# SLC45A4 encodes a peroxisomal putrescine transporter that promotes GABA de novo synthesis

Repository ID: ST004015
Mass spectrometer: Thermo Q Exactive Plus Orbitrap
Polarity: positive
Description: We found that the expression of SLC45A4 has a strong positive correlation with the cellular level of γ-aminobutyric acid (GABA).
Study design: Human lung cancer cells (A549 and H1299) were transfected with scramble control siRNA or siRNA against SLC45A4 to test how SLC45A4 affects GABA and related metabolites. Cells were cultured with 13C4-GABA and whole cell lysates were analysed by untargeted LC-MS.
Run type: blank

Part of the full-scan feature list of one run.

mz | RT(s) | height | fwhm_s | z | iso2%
80.050 | 23 | 6.2e4 | 2 | - | -
341.103 | 23 | 5.3e4 | 3 | - | -
268.014 | 23 | 7.5e4 | 5 | - | -
180.032 | 23 | 6.0e4 | 18 | - | -
395.125 | 23 | 5.0e4 | 3 | - | -
118.086 | 24 | 1.4e5 | 55 | - | -
163.012 | 24 | 5.6e4 | 10 | - | -
431.013 | 24 | 1.0e5 | 5 | - | -
140.120 | 24 | 9.7e4 | 11 | - | -
342.238 | 24 | 5.4e4 | 3 | - | -
113.060 | 24 | 4.6e4 | 6 | - | -
171.101 | 24 | 3.8e4 | 3 | - | -
458.024 | 24 | 1.4e5 | 6 | - | -
286.108 | 24 | 5.0e4 | 2 | - | -
110.060 | 24 | 4.3e4 | 8 | - | -
180.138 | 25 | 4.6e4 | 13 | - | -
149.991 | 25 | 4.4e4 | 2 | - | -
247.226 | 25 | 8.4e4 | 67 | - | -
266.196 | 25 | 5.5e4 | 7 | - | -
155.087 | 25 | 1.6e5 | 20 | - | -
182.138 | 25 | 8.9e4 | 46 | - | -
193.122 | 25 | 6.2e4 | 58 | - | -
385.909 | 25 | 5.3e4 | 4 | - | -
177.112 | 25 | 4.2e4 | 3 | - | -
235.055 | 26 | 1.8e5 | 24 | - | -
271.964 | 26 | 1.5e5 | 26 | - | -
298.975 | 26 | 9.5e4 | 23 | - | -
235.154 | 26 | 6.6e4 | 64 | - | -
93.022 | 26 | 5.4e4 | 23 | - | -
122.060 | 26 | 5.2e4 | 12 | - | -
108.081 | 26 | 4.9e4 | 23 | - | -
224.979 | 26 | 1.2e5 | 56 | - | -
112.089 | 26 | 9.7e4 | 3 | - | -
107.071 | 26 | 6.0e4 | 25 | - | -
412.920 | 26 | 5.7e4 | 10 | - | -
236.212 | 26 | 4.8e4 | 3 | - | -
265.956 | 26 | 7.2e4 | 45 | - | -
325.986 | 26 | 6.1e4 | 19 | - | -
397.210 | 26 | 5.1e4 | 11 | - | -
143.994 | 26 | 4.2e4 | 3 | - | -
402.210 | 27 | 7.5e4 | 33 | - | -
158.096 | 27 | 6.7e4 | 66 | - | -
231.067 | 27 | 6.4e4 | 14 | - | -
420.278 | 28 | 1.7e5 | 29 | - | -
182.969 | 28 | 4.6e4 | 4 | - | -
180.038 | 28 | 1.6e5 | 26 | - | -
86.097 | 28 | 1.6e5 | 30 | - | -
128.071 | 29 | 4.6e4 | 8 | - | -
258.169 | 29 | 4.2e4 | 2 | - | -
207.049 | 29 | 1.5e5 | 23 | - | -
120.982 | 29 | 9.1e4 | 27 | - | -
209.047 | 29 | 6.1e4 | 19 | - | -
145.985 | 29 | 4.2e4 | 3 | - | -
182.036 | 30 | 6.0e4 | 19 | - | -
266.232 | 30 | 5.9e4 | 32 | - | -
122.980 | 30 | 5.1e4 | 6 | - | -
141.066 | 30 | 4.9e4 | 6 | - | -
218.138 | 30 | 4.2e4 | 5 | - | -
171.101 | 30 | 4.2e4 | 4 | - | -
223.173 | 30 | 1.0e5 | 170 | - | -
266.006 | 30 | 4.8e4 | 15 | - | -
211.155 | 30 | 4.6e4 | 4 | - | -
98.060 | 31 | 5.5e4 | 19 | - | -
225.998 | 31 | 5.0e4 | 4 | - | -
184.152 | 31 | 4.3e4 | 4 | - | -
203.032 | 31 | 4.2e4 | 3 | - | -
166.086 | 31 | 4.1e4 | 2 | - | -
183.078 | 31 | 7.1e4 | 34 | - | -
148.097 | 31 | 4.8e4 | 5 | - | -
172.170 | 31 | 4.7e4 | 4 | - | -
286.996 | 31 | 4.7e4 | 3 | - | -
335.181 | 32 | 1.5e5 | 29 | - | -
221.021 | 32 | 5.2e4 | 23 | - | -
239.081 | 32 | 6.6e4 | 20 | - | -
309.238 | 32 | 4.6e4 | 3 | - | -
186.148 | 32 | 5.3e4 | 6 | - | -
373.175 | 33 | 1.3e5 | 33 | - | -
112.089 | 33 | 6.2e4 | 4 | - | -
321.952 | 33 | 3.4e4 | 3 | - | -
216.027 | 33 | 1.4e5 | 21 | - | -
342.238 | 33 | 7.0e4 | 23 | - | -
207.081 | 34 | 8.7e4 | 17 | - | -
253.175 | 34 | 8.4e4 | 20 | - | -
445.382 | 34 | 7.9e4 | 33 | - | -
349.305 | 34 | 5.9e4 | 17 | - | -
101.116 | 34 | 3.8e4 | 2 | - | -
163.012 | 35 | 4.5e4 | 6 | - | -
239.031 | 35 | 6.0e4 | 17 | - | -
218.023 | 35 | 5.2e4 | 17 | - | -
302.973 | 35 | 4.0e4 | 5 | - | -
80.050 | 36 | 4.6e4 | 11 | - | -
105.996 | 36 | 3.9e4 | 4 | - | -
144.927 | 36 | 3.3e4 | 2 | - | -
250.024 | 36 | 4.0e4 | 8 | - | -
219.160 | 36 | 3.6e4 | 3 | - | -
166.086 | 37 | 3.3e4 | 1 | - | -
218.138 | 37 | 3.9e4 | 5 | - | -
120.056 | 37 | 3.6e4 | 3 | - | -
157.083 | 38 | 4.3e4 | 2 | - | -
309.237 | 38 | 4.3e4 | 3 | - | -
302.243 | 38 | 3.8e4 | 3 | - | -
292.284 | 38 | 3.7e4 | 3 | - | -
258.170 | 38 | 3.9e4 | 7 | - | -
138.128 | 38 | 6.1e4 | 54 | - | -
352.305 | 38 | 3.4e4 | 3 | - | -
166.048 | 39 | 4.9e4 | 6 | - | -
122.060 | 39 | 4.1e4 | 8 | - | -
286.996 | 39 | 3.9e4 | 4 | - | -
286.942 | 40 | 4.3e4 | 4 | - | -
449.337 | 40 | 1.0e5 | 36 | - | -
207.081 | 40 | 9.4e4 | 3 | - | -
181.169 | 41 | 4.5e4 | 17 | - | -
112.087 | 41 | 4.0e4 | 3 | - | -
172.170 | 41 | 3.7e4 | 7 | - | -
101.116 | 41 | 3.5e4 | 3 | - | -
362.982 | 41 | 5.0e4 | 13 | - | -
228.159 | 41 | 4.7e4 | 17 | - | -
186.148 | 42 | 4.8e4 | 12 | - | -
80.050 | 42 | 4.0e4 | 12 | - | -
250.024 | 42 | 4.5e4 | 8 | - | -
196.012 | 42 | 4.0e4 | 5 | - | -
280.954 | 42 | 3.9e4 | 6 | - | -
217.106 | 43 | 9.1e4 | 3 | - | -
306.263 | 43 | 5.2e4 | 41 | - | -
324.274 | 43 | 5.0e4 | 17 | - | -
324.216 | 43 | 4.5e4 | 2 | - | -
232.170 | 44 | 3.5e4 | 2 | - | -
239.148 | 44 | 3.4e4 | 3 | - | -
144.102 | 44 | 4.2e4 | 10 | - | -
166.040 | 44 | 3.9e4 | 2 | - | -
95.078 | 44 | 3.5e4 | 9 | - | -
208.169 | 44 | 4.5e4 | 19 | - | -
352.305 | 44 | 4.1e4 | 2 | - | -
318.191 | 45 | 4.1e4 | 7 | - | -
95.061 | 45 | 4.0e4 | 13 | - | -
340.021 | 45 | 4.1e4 | 3 | - | -
93.022 | 45 | 3.9e4 | 4 | - | -
296.206 | 46 | 3.9e4 | 7 | - | -
101.116 | 46 | 3.3e4 | 3 | - | -
164.078 | 46 | 3.3e4 | 3 | - | -
123.040 | 46 | 3.6e4 | 3 | - | -
344.157 | 46 | 3.6e4 | 6 | - | -
300.201 | 47 | 4.3e4 | 7 | - | -
196.952 | 47 | 3.6e4 | 3 | - | -
188.092 | 47 | 3.4e4 | 2 | - | -
98.060 | 48 | 4.2e4 | 13 | - | -
197.008 | 48 | 7.1e4 | 54 | - | -
138.968 | 48 | 6.1e4 | 51 | - | -
346.951 | 48 | 6.2e4 | 53 | - | -
180.138 | 48 | 4.6e4 | 18 | - | -
166.040 | 48 | 3.9e4 | 2 | - | -
166.048 | 49 | 8.2e4 | 4 | - | -
324.216 | 49 | 4.6e4 | 4 | - | -
266.006 | 49 | 4.4e4 | 6 | - | -
153.139 | 49 | 3.9e4 | 2 | - | -
89.060 | 49 | 3.8e4 | 3 | - | -
184.133 | 49 | 3.4e4 | 3 | - | -
122.060 | 49 | 4.0e4 | 6 | - | -
207.989 | 49 | 3.9e4 | 1 | - | -
298.994 | 49 | 3.7e4 | 2 | - | -
305.974 | 50 | 5.5e4 | 48 | - | -
367.238 | 50 | 3.9e4 | 3 | - | -
344.157 | 50 | 4.1e4 | 2 | - | -
266.196 | 50 | 4.0e4 | 4 | - | -
196.118 | 50 | 3.9e4 | 11 | - | -
187.108 | 50 | 3.6e4 | 3 | - | -
162.969 | 50 | 3.6e4 | 4 | - | -
431.384 | 50 | 3.4e4 | 3 | - | -
324.274 | 51 | 5.1e4 | 34 | - | -
362.928 | 51 | 4.5e4 | 22 | - | -
169.134 | 51 | 4.4e4 | 2 | - | -
123.040 | 51 | 3.3e4 | 2 | - | -
207.081 | 51 | 1.4e5 | 3 | - | -
434.311 | 51 | 5.8e4 | 20 | - | -
336.310 | 51 | 4.5e4 | 25 | - | -
154.947 | 52 | 7.0e4 | 44 | - | -
172.144 | 52 | 4.5e4 | 1 | - | -
455.980 | 52 | 3.4e4 | 2 | - | -
210.134 | 52 | 3.3e4 | 3 | - | -
174.128 | 52 | 8.3e4 | 69 | - | -
166.048 | 52 | 6.6e4 | 4 | - | -
199.107 | 52 | 4.6e4 | 6 | - | -
95.061 | 52 | 4.6e4 | 8 | - | -
224.088 | 52 | 4.1e4 | 3 | - | -
122.547 | 53 | 1.3e5 | 67 | - | -
131.082 | 53 | 3.9e4 | 5 | - | -
165.013 | 53 | 3.5e4 | 2 | - | -
264.180 | 53 | 4.5e4 | 8 | - | -
88.096 | 53 | 4.0e4 | 3 | - | -
196.012 | 53 | 3.4e4 | 3 | - | -
144.102 | 53 | 4.4e4 | 7 | - | -
240.003 | 53 | 4.0e4 | 3 | - | -
266.232 | 54 | 4.7e4 | 4 | - | -
207.989 | 54 | 4.2e4 | 4 | - | -
126.091 | 54 | 3.8e4 | 2 | - | -
150.027 | 54 | 3.2e4 | 2 | - | -
300.201 | 54 | 3.8e4 | 2 | - | -
227.076 | 54 | 3.7e4 | 3 | - | -
155.106 | 55 | 4.9e4 | 10 | - | -
208.081 | 55 | 3.7e4 | 3 | - | -
333.152 | 55 | 6.5e4 | 50 | - | -
152.948 | 55 | 1.6e5 | 41 | - | -
235.913 | 55 | 1.6e5 | 26 | - | -
262.164 | 55 | 3.7e4 | 3 | - | -
244.190 | 56 | 9.0e4 | 49 | - | -
196.126 | 56 | 4.1e4 | 9 | - | -
350.018 | 56 | 3.9e4 | 5 | - | -
79.022 | 56 | 3.8e4 | 2 | - | -
436.341 | 56 | 4.6e4 | 25 | - | -
266.006 | 56 | 4.2e4 | 8 | - | -
167.107 | 56 | 3.6e4 | 3 | - | -
321.952 | 56 | 5.1e4 | 30 | - | -
224.088 | 56 | 4.7e4 | 12 | - | -
344.157 | 56 | 3.8e4 | 6 | - | -
239.148 | 57 | 3.8e4 | 8 | - | -
164.136 | 57 | 3.3e4 | 4 | - | -
233.914 | 57 | 1.7e5 | 32 | - | -
195.185 | 57 | 5.0e4 | 11 | - | -
232.169 | 57 | 4.2e4 | 3 | - | -
92.037 | 57 | 4.0e4 | 3 | - | -
151.011 | 57 | 9.2e4 | 33 | - | -
103.956 | 57 | 4.0e4 | 9 | - | -
240.002 | 57 | 4.0e4 | 2 | - | -
264.180 | 57 | 3.9e4 | 3 | - | -
186.148 | 57 | 3.6e4 | 8 | - | -
180.951 | 57 | 3.4e4 | 4 | - | -
145.985 | 58 | 7.0e4 | 36 | - | -
300.024 | 58 | 3.9e4 | 4 | - | -
200.128 | 58 | 5.6e4 | 53 | - | -
218.139 | 58 | 5.0e4 | 5 | - | -
172.144 | 58 | 4.6e4 | 8 | - | -
198.185 | 58 | 4.2e4 | 11 | - | -
196.012 | 58 | 3.5e4 | 3 | - | -
292.284 | 58 | 5.1e4 | 21 | - | -
224.009 | 58 | 4.2e4 | 2 | - | -
184.133 | 58 | 3.4e4 | 3 | - | -
228.159 | 59 | 4.9e4 | 8 | - | -
296.243 | 59 | 4.4e4 | 7 | - | -
153.091 | 59 | 3.4e4 | 2 | - | -
168.102 | 59 | 5.4e4 | 25 | - | -
169.097 | 59 | 4.6e4 | 5 | - | -
107.071 | 59 | 4.4e4 | 7 | - | -
181.169 | 59 | 4.2e4 | 8 | - | -
211.180 | 59 | 3.3e4 | 2 | - | -
178.123 | 60 | 6.6e4 | 63 | - | -
224.176 | 60 | 3.8e4 | 3 | - | -
240.040 | 60 | 3.6e4 | 3 | - | -
305.251 | 60 | 3.5e4 | 2 | - | -
328.977 | 60 | 5.9e4 | 37 | - | -
135.121 | 60 | 4.6e4 | 38 | - | -
79.022 | 60 | 3.9e4 | 2 | - | -
237.946 | 60 | 3.7e4 | 13 | - | -
200.042 | 60 | 3.4e4 | 2 | - | -
212.128 | 60 | 3.8e4 | 5 | - | -
79.990 | 60 | 3.7e4 | 2 | - | -
101.116 | 60 | 3.5e4 | 3 | - | -
119.126 | 61 | 4.1e4 | 15 | - | -
309.227 | 61 | 3.6e4 | 8 | - | -
167.107 | 61 | 3.5e4 | 2 | - | -
82.053 | 61 | 5.3e4 | 59 | - | -
148.097 | 61 | 5.3e4 | 46 | - | -
265.177 | 61 | 4.1e4 | 5 | - | -
164.971 | 61 | 4.0e4 | 4 | - | -
296.206 | 61 | 3.9e4 | 4 | - | -
227.076 | 61 | 4.7e4 | 4 | - | -
216.028 | 61 | 3.8e4 | 5 | - | -
257.157 | 61 | 3.5e4 | 2 | - | -
94.066 | 62 | 4.0e4 | 3 | - | -
124.112 | 62 | 4.3e4 | 6 | - | -
123.040 | 62 | 3.9e4 | 5 | - | -
120.056 | 62 | 3.7e4 | 5 | - | -
240.986 | 63 | 4.5e4 | 3 | - | -
169.133 | 63 | 4.1e4 | 4 | - | -
264.180 | 63 | 4.0e4 | 4 | - | -
266.006 | 63 | 3.8e4 | 2 | - | -
141.091 | 63 | 4.5e4 | 10 | - | -
144.102 | 63 | 4.4e4 | 5 | - | -
224.000 | 63 | 3.5e4 | 3 | - | -
284.987 | 63 | 3.4e4 | 4 | - | -
208.039 | 63 | 5.2e4 | 9 | - | -
103.956 | 63 | 4.6e4 | 15 | - | -
237.911 | 63 | 3.4e4 | 2 | - | -
188.092 | 63 | 3.3e4 | 3 | - | -
196.118 | 64 | 4.6e4 | 27 | - | -
90.977 | 64 | 5.4e4 | 20 | - | -
200.042 | 64 | 4.9e4 | 8 | - | -
198.185 | 64 | 4.9e4 | 13 | - | -
165.013 | 64 | 3.8e4 | 4 | - | -
110.060 | 64 | 5.0e4 | 41 | - | -
98.060 | 64 | 3.6e4 | 1 | - | -
324.216 | 64 | 3.3e4 | 5 | - | -
378.960 | 65 | 5.1e4 | 30 | - | -
182.117 | 65 | 4.9e4 | 43 | - | -
431.384 | 65 | 4.2e4 | 4 | - | -
266.196 | 65 | 4.2e4 | 6 | - | -
137.071 | 65 | 6.3e4 | 16 | - | -
302.973 | 65 | 5.2e4 | 42 | - | -
172.170 | 65 | 4.8e4 | 4 | - | -
232.169 | 65 | 4.0e4 | 6 | - | -
114.111 | 65 | 3.8e4 | 6 | - | -
266.232 | 65 | 3.5e4 | 3 | - | -
228.159 | 65 | 4.6e4 | 7 | - | -
79.990 | 65 | 4.6e4 | 4 | - | -
252.188 | 65 | 4.5e4 | 16 | - | -
167.107 | 65 | 4.2e4 | 2 | - | -
280.979 | 66 | 6.7e4 | 31 | - | -
203.032 | 66 | 5.1e4 | 36 | - | -
199.107 | 66 | 4.6e4 | 25 | - | -
162.969 | 66 | 4.6e4 | 10 | - | -
212.128 | 66 | 4.5e4 | 6 | - | -
202.027 | 66 | 4.0e4 | 3 | - | -
168.025 | 66 | 3.8e4 | 6 | - | -
224.009 | 66 | 4.6e4 | 2 | - | -
323.002 | 66 | 5.9e4 | 26 | - | -
180.138 | 66 | 4.5e4 | 6 | - | -
117.066 | 66 | 4.3e4 | 10 | - | -
166.048 | 67 | 8.1e4 | 4 | - | -
309.227 | 67 | 4.6e4 | 8 | - | -
238.164 | 67 | 4.3e4 | 23 | - | -
157.097 | 67 | 4.0e4 | 8 | - | -
301.983 | 67 | 3.8e4 | 5 | - | -
101.079 | 67 | 3.6e4 | 2 | - | -
180.044 | 67 | 3.3e4 | 4 | - | -
301.141 | 67 | 3.2e4 | 3 | - | -
300.201 | 67 | 4.3e4 | 8 | - | -
172.144 | 68 | 4.6e4 | 11 | - | -
195.185 | 68 | 3.7e4 | 3 | - | -
220.059 | 68 | 7.0e4 | 41 | - | -
164.971 | 68 | 4.2e4 | 6 | - | -
239.148 | 68 | 4.2e4 | 3 | - | -
186.148 | 68 | 4.8e4 | 8 | - | -
98.060 | 68 | 4.1e4 | 2 | - | -
284.011 | 69 | 6.6e4 | 34 | - | -
384.207 | 69 | 6.0e4 | 40 | - | -
373.175 | 69 | 4.2e4 | 9 | - | -
157.050 | 69 | 3.8e4 | 3 | - | -
243.045 | 70 | 5.5e4 | 26 | - | -
92.037 | 70 | 4.5e4 | 6 | - | -
295.158 | 70 | 5.3e4 | 54 | - | -
202.969 | 70 | 4.7e4 | 9 | - | -
150.128 | 70 | 4.3e4 | 3 | - | -
114.103 | 70 | 4.3e4 | 3 | - | -
449.337 | 70 | 3.9e4 | 6 | - | -
141.091 | 70 | 3.9e4 | 8 | - | -
281.165 | 70 | 5.2e4 | 46 | - | -
168.102 | 70 | 5.1e4 | 10 | - | -
80.989 | 70 | 4.2e4 | 11 | - | -
187.108 | 70 | 4.2e4 | 10 | - | -
266.232 | 70 | 4.1e4 | 2 | - | -
311.021 | 71 | 5.5e4 | 27 | - | -
283.025 | 71 | 6.5e4 | 37 | - | -
232.169 | 71 | 4.4e4 | 5 | - | -
202.107 | 71 | 4.2e4 | 2 | - | -
129.052 | 72 | 4.9e4 | 18 | - | -
224.009 | 72 | 3.9e4 | 5 | - | -
89.060 | 72 | 3.8e4 | 3 | - | -
168.025 | 72 | 3.7e4 | 5 | - | -
233.078 | 72 | 8.9e4 | 30 | - | -
139.988 | 72 | 7.7e4 | 72 | - | -
180.951 | 72 | 4.1e4 | 13 | - | -
265.956 | 72 | 3.7e4 | 3 | - | -
213.970 | 72 | 3.6e4 | 4 | - | -
301.949 | 72 | 3.3e4 | 2 | - | -
105.996 | 72 | 6.3e4 | 43 | - | -
362.982 | 72 | 6.3e4 | 29 | - | -
419.315 | 72 | 5.7e4 | 52 | - | -
185.049 | 72 | 4.7e4 | 8 | - | -
98.060 | 72 | 4.2e4 | 6 | - | -
123.040 | 72 | 3.9e4 | 5 | - | -
212.212 | 72 | 3.8e4 | 2 | - | -
228.123 | 72 | 3.7e4 | 12 | - | -
155.106 | 72 | 3.6e4 | 2 | - | -
264.180 | 72 | 3.5e4 | 5 | - | -
120.056 | 72 | 3.4e4 | 2 | - | -
315.122 | 73 | 7.5e4 | 48 | - | -
496.956 | 73 | 6.2e4 | 24 | - | -
169.097 | 73 | 5.2e4 | 8 | - | -
199.144 | 73 | 5.2e4 | 11 | - | -
141.998 | 73 | 4.8e4 | 5 | - | -
239.148 | 73 | 3.5e4 | 3 | - | -
100.087 | 73 | 9.0e4 | 38 | - | -
241.973 | 73 | 8.0e4 | 40 | - | -
153.102 | 73 | 4.8e4 | 8 | - | -
301.141 | 73 | 3.8e4 | 4 | - | -
436.342 | 73 | 3.7e4 | 6 | - | -
172.097 | 73 | 1.3e5 | 83 | - | -
207.989 | 73 | 5.3e4 | 23 | - | -
224.000 | 73 | 4.1e4 | 6 | - | -
239.089 | 74 | 7.1e4 | 37 | - | -
157.097 | 74 | 4.4e4 | 7 | - | -
362.928 | 74 | 3.9e4 | 6 | - | -
181.105 | 74 | 3.8e4 | 11 | - | -
368.263 | 74 | 3.3e4 | 2 | - | -
299.110 | 74 | 8.8e4 | 50 | - | -
200.042 | 74 | 4.9e4 | 5 | - | -
198.185 | 74 | 5.2e4 | 7 | - | -
150.027 | 74 | 4.7e4 | 5 | - | -
169.134 | 74 | 4.6e4 | 12 | - | -
324.002 | 74 | 4.4e4 | 6 | - | -
106.087 | 75 | 8.4e4 | 18 | - | -
